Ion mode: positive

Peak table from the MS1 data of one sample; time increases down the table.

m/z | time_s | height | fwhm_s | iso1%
113.515 | 932 | 1.3e1 | 4 | -
467.286 | 933 | 5.1e1 | 6 | -
660.643 | 933 | 3.2e1 | 8 | -
630.588 | 933 | 3.2e1 | 7 | -
496.486 | 933 | 2.8e1 | 4 | -
580.208 | 933 | 2.5e1 | 6 | -
676.666 | 933 | 2.4e1 | 6 | -
484.486 | 933 | 1.7e1 | 4 | -
471.257 | 933 | 1.5e1 | 4 | -
689.682 | 933 | 1.5e1 | 5 | -
505.265 | 933 | 6.1e1 | 4 | -
554.561 | 933 | 4.0e1 | 7 | -
636.637 | 933 | 3.8e1 | 6 | -
553.562 | 933 | 3.1e1 | 9 | -
138.980 | 933 | 2.5e1 | 4 | -
544.491 | 933 | 2.1e1 | 7 | -
241.895 | 933 | 1.7e1 | 4 | -
101.970 | 933 | 1.2e1 | 10 | -
608.615 | 934 | 5.0e1 | 5 | -
141.957 | 934 | 2.7e1 | 5 | -
644.602 | 934 | 2.4e1 | 4 | -
480.452 | 934 | 1.8e1 | 9 | -
311.271 | 934 | 1.7e1 | 8 | -
570.478 | 934 | 1.6e1 | 5 | -
147.955 | 934 | 1.1e1 | 3 | -
592.584 | 934 | 4.5e1 | 8 | -
524.523 | 934 | 4.5e1 | 3 | -
522.508 | 934 | 4.2e1 | 16 | -
565.561 | 934 | 3.1e1 | 4 | -
136.024 | 934 | 2.9e1 | 12 | -
474.320 | 934 | 2.7e1 | 4 | -
506.471 | 934 | 2.0e1 | 6 | -
453.782 | 934 | 1.8e1 | 4 | -
621.623 | 934 | 1.8e1 | 2 | -
541.557 | 934 | 1.5e1 | 5 | -
521.498 | 934 | 1.3e1 | 5 | -
291.619 | 934 | 1.2e1 | 9 | -
548.522 | 935 | 4.4e1 | 11 | -
634.620 | 935 | 4.2e1 | 6 | -
577.551 | 935 | 3.3e1 | 9 | -
646.623 | 935 | 3.2e1 | 8 | -
526.537 | 935 | 3.1e1 | 4 | -
591.564 | 935 | 2.6e1 | 5 | -
704.689 | 935 | 1.6e1 | 4 | -
698.659 | 935 | 1.4e1 | 6 | -
667.699 | 935 | 1.1e1 | 3 | -
505.256 | 935 | 4.9e1 | 5 | -
606.600 | 935 | 4.8e1 | 7 | -
485.288 | 935 | 4.1e1 | 3 | -
605.588 | 935 | 3.0e1 | 4 | -
245.886 | 935 | 3.0e1 | 4 | -
508.275 | 936 | 5.8e1 | 9 | -
632.619 | 936 | 4.1e1 | 6 | -
604.588 | 936 | 3.9e1 | 4 | -
650.660 | 936 | 3.7e1 | 12 | -
537.527 | 936 | 2.8e1 | 5 | -
511.518 | 936 | 2.1e1 | 4 | -
550.531 | 937 | 4.8e1 | 5 | -
610.638 | 937 | 4.1e1 | 4 | -
384.358 | 937 | 3.9e1 | 4 | -
525.525 | 937 | 3.0e1 | 11 | -
670.623 | 937 | 2.2e1 | 5 | -
475.244 | 937 | 1.3e1 | 5 | -
101.964 | 937 | 1.1e1 | 7 | -
473.265 | 937 | 1.1e1 | 4 | -
541.216 | 937 | 5.8e1 | 4 | 28
604.580 | 938 | 4.7e1 | 4 | -
554.569 | 938 | 4.6e1 | 6 | -
662.656 | 938 | 4.1e1 | 2 | -
512.520 | 938 | 3.7e1 | 7 | -
579.577 | 938 | 2.9e1 | 3 | -
142.993 | 938 | 2.6e1 | 14 | -
693.692 | 938 | 1.5e1 | 3 | -
612.620 | 938 | 3.5e1 | 4 | -
631.611 | 938 | 1.9e1 | 4 | -
663.689 | 938 | 1.5e1 | 4 | -
597.610 | 938 | 1.4e1 | 3 | -
478.429 | 938 | 1.1e1 | 4 | -
186.984 | 939 | 3.9e1 | 6 | -
638.659 | 939 | 3.7e1 | 6 | -
676.670 | 939 | 3.2e1 | 5 | -
591.559 | 939 | 2.7e1 | 5 | -
621.632 | 939 | 2.6e1 | 6 | -
715.196 | 939 | 2.1e1 | 10 | 48
482.471 | 939 | 2.0e1 | 7 | -
493.252 | 939 | 1.6e1 | 5 | -
622.642 | 939 | 4.9e1 | 4 | -
565.554 | 939 | 3.4e1 | 4 | -
605.578 | 939 | 2.6e1 | 3 | -
532.496 | 939 | 2.3e1 | 6 | -
654.595 | 939 | 2.1e1 | 6 | -
102.130 | 939 | 2.0e1 | 11 | -
570.600 | 939 | 1.8e1 | 5 | -
541.210 | 940 | 6.5e1 | 8 | -
314.284 | 940 | 3.8e1 | 6 | -
510.515 | 940 | 2.8e1 | 4 | -
575.546 | 940 | 2.7e1 | 6 | -
506.480 | 940 | 2.0e1 | 4 | -
625.634 | 940 | 1.7e1 | 5 | -
582.233 | 940 | 1.7e1 | 6 | -
